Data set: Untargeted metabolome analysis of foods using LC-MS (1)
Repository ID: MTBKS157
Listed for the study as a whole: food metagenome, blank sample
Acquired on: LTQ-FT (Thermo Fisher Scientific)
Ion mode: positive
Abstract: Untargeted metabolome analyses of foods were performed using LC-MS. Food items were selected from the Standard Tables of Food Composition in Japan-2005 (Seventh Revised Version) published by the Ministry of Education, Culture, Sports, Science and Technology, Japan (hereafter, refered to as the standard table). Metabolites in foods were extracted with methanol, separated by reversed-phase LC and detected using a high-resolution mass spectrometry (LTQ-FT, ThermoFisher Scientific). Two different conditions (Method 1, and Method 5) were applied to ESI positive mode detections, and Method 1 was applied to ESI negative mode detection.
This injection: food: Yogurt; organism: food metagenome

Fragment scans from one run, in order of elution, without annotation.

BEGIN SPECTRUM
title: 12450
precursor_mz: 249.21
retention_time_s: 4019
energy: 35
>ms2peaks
100.876=3.5
116.848=7.0
172.940=100.0
174.787=12.0
231.049=17.6
END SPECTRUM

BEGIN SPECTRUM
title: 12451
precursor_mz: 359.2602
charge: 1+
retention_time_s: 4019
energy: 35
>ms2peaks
199.190=4.9
211.230=5.3
237.022=5.7
252.272=7.1
281.307=5.9
288.770=8.8
307.255=13.0
310.974=17.4
316.078=5.8
318.914=10.4
324.274=15.0
325.177=11.9
329.024=25.3
341.261=17.5
342.279=100.0
343.087=9.9
345.074=9.0
351.067=8.0
END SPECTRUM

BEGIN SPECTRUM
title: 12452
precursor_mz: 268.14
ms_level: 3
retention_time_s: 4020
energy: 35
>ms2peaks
212.072=100.0
252.224=7.2
END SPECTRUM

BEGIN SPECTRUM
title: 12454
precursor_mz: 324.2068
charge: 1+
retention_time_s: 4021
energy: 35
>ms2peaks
268.162=100.0
END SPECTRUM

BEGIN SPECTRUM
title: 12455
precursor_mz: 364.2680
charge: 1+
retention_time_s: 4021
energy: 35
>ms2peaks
112.941=5.5
138.971=8.6
176.998=4.8
185.072=8.4
203.065=14.3
225.110=11.7
239.004=7.3
277.191=16.0
297.040=7.8
305.178=41.6
315.211=9.5
322.767=11.4
327.937=8.8
329.109=45.1
333.076=5.8
337.293=11.0
346.026=31.0
347.155=100.0
END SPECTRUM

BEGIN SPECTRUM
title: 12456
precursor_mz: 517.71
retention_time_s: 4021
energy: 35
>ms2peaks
236.961=15.4
271.321=50.9
282.984=15.5
324.234=12.1
343.261=48.4
370.317=46.9
383.159=20.3
387.330=19.6
407.378=16.4
439.373=15.6
443.290=15.6
444.532=30.7
451.724=46.7
457.501=23.4
472.495=29.5
482.307=22.4
499.306=41.2
500.391=100.0
END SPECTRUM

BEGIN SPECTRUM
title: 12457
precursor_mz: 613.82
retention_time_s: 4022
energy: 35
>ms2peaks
339.242=25.1
397.470=59.9
409.272=25.1
421.441=66.1
538.613=31.9
565.356=42.9
569.702=36.6
571.946=100.0
577.586=41.0
595.971=72.3
END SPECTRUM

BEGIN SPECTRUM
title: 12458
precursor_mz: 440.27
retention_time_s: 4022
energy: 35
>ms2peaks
167.799=33.1
193.157=13.8
213.153=28.1
217.069=17.7
219.128=23.8
269.001=21.1
293.076=19.4
310.376=11.6
373.077=12.5
382.147=14.8
387.130=45.0
387.975=37.9
391.127=13.6
404.349=26.8
405.268=17.7
421.512=100.0
422.322=90.8
423.264=48.4
END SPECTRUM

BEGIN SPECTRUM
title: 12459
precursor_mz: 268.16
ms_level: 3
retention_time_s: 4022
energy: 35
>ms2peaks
212.126=100.0
252.260=8.5
END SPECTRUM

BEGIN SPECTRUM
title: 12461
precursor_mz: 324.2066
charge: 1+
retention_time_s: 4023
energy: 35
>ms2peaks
212.105=3.2
268.208=100.0
END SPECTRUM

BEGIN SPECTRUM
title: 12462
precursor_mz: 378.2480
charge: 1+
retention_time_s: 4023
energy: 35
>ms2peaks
145.085=11.6
150.870=23.9
154.962=12.5
161.094=32.0
165.178=20.9
221.269=14.6
239.295=12.7
240.828=19.7
273.058=20.1
289.246=19.0
329.015=78.3
341.706=15.9
342.828=62.4
346.901=17.0
351.151=30.1
360.185=87.5
361.059=100.0
369.089=13.7
END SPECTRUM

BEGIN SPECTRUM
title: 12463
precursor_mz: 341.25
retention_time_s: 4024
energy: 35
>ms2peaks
231.146=3.2
247.285=5.1
295.163=3.1
323.236=100.0
END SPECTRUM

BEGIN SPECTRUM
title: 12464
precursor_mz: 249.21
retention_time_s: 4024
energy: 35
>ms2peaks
114.917=20.2
117.017=8.6
172.995=100.0
174.935=6.8
175.890=3.8
191.119=7.6
203.022=4.3
231.011=12.5
END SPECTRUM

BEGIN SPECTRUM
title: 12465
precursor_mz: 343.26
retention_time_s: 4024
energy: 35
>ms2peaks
240.236=27.2
308.283=3.3
325.238=100.0
END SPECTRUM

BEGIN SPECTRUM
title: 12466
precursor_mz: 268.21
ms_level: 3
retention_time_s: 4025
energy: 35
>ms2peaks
184.163=3.5
212.093=100.0
252.090=3.9
END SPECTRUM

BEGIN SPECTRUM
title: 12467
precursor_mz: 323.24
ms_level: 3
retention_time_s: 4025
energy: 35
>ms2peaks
110.697=12.4
119.243=18.8
131.159=14.3
155.219=14.9
156.903=6.4
183.250=16.1
189.454=11.1
197.237=32.0
235.270=21.1
239.170=28.6
245.102=27.0
247.304=25.9
251.035=10.2
261.498=6.4
267.496=15.5
279.183=10.2
281.149=26.4
305.300=100.0
END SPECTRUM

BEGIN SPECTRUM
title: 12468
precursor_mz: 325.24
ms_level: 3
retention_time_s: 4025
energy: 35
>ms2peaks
95.047=3.4
114.932=3.3
143.060=3.2
145.155=11.2
155.203=3.6
169.022=7.2
179.463=3.5
183.303=4.6
194.962=4.3
225.325=11.9
229.036=5.4
243.045=5.6
247.267=29.8
279.302=4.0
289.667=5.8
307.321=100.0
END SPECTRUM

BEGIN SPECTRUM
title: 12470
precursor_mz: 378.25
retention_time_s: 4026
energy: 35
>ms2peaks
141.145=19.2
150.860=27.0
163.027=13.8
166.855=12.9
169.083=20.0
181.072=15.1
183.826=18.9
239.032=15.6
265.279=15.8
288.984=22.0
318.361=26.8
329.317=23.6
332.100=18.2
336.698=17.5
342.829=54.9
350.198=24.6
360.229=69.8
361.281=100.0
END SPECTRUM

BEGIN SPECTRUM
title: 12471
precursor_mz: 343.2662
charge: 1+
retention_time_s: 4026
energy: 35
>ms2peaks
307.198=3.5
325.243=100.0
326.206=3.8
END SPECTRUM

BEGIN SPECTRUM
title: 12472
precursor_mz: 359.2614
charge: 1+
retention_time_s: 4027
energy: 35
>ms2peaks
154.988=7.9
189.072=18.1
201.218=8.6
205.138=10.3
225.082=10.4
251.201=32.7
271.035=12.0
275.177=15.8
289.301=16.5
307.057=8.8
308.964=9.5
311.096=50.1
314.318=9.7
324.383=10.9
325.129=16.2
341.113=40.3
342.236=100.0
343.142=55.3
END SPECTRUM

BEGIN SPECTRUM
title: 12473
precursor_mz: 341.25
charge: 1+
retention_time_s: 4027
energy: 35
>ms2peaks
305.045=4.7
323.287=100.0
END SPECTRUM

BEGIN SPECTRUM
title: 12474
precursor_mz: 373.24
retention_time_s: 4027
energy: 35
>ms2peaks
117.063=6.5
129.066=4.4
175.157=5.2
197.078=4.7
203.081=4.4
242.182=7.1
253.138=4.7
273.057=3.6
281.152=7.0
309.342=4.1
317.187=29.7
327.202=6.3
332.026=6.1
337.351=9.4
339.201=3.5
355.165=100.0
356.200=7.2
361.327=9.8
END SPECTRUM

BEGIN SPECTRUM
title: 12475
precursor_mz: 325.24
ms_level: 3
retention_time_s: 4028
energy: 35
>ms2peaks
108.989=19.1
122.902=7.4
142.897=10.2
152.849=4.5
157.132=4.5
167.197=14.5
168.906=5.2
172.977=7.6
186.728=5.8
205.145=14.6
206.744=7.6
207.587=4.8
210.883=6.2
213.259=9.1
243.466=4.9
247.163=32.0
251.074=5.7
307.200=100.0
END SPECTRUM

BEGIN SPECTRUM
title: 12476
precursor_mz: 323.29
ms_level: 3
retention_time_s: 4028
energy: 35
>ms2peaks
149.196=17.9
157.152=8.3
195.110=13.6
197.239=32.4
209.183=15.8
245.199=58.1
247.407=97.5
281.465=53.4
295.600=14.7
305.136=100.0
END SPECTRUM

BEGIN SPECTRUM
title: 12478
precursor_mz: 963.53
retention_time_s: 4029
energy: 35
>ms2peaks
376.828=7.3
576.702=7.1
711.219=15.5
731.311=12.1
742.399=7.4
801.411=14.9
834.264=10.3
864.678=12.2
867.511=10.7
869.419=7.9
900.721=7.2
905.690=5.6
906.698=7.6
914.372=5.8
919.364=9.9
934.116=100.0
934.954=13.0
958.488=6.5
END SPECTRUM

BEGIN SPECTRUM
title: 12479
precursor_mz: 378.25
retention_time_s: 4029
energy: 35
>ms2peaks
112.915=9.9
127.075=18.9
140.901=11.6
145.852=17.7
153.118=13.8
157.124=21.7
170.904=27.6
175.121=13.0
177.117=20.3
194.043=38.7
221.095=11.7
286.843=28.3
291.322=9.6
343.264=79.3
347.068=9.6
351.006=9.8
360.094=40.5
361.021=100.0
END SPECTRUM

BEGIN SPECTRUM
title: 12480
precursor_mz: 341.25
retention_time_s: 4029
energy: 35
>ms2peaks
161.038=5.8
283.060=4.1
295.269=4.1
323.264=100.0
END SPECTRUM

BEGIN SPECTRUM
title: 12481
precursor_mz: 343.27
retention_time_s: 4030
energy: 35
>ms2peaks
325.243=100.0
END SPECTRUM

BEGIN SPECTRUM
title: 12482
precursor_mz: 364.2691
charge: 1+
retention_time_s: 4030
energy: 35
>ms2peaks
116.936=4.3
118.897=7.6
123.086=4.9
135.105=4.7
143.117=6.9
185.054=7.0
203.206=11.4
227.163=4.2
279.280=5.9
297.339=5.5
299.993=4.0
305.207=56.0
315.083=16.6
333.114=7.6
335.200=4.2
345.935=49.5
347.147=100.0
349.705=12.1
END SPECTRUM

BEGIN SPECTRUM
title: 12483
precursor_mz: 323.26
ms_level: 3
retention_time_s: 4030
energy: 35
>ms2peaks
93.138=10.6
110.934=8.5
161.014=8.1
167.105=7.1
168.778=11.8
183.053=33.8
197.243=12.6
205.385=7.8
213.233=7.8
220.146=7.4
223.158=18.7
241.251=7.4
247.302=27.6
253.410=7.8
263.336=8.4
269.094=12.2
279.375=11.6
305.360=100.0
END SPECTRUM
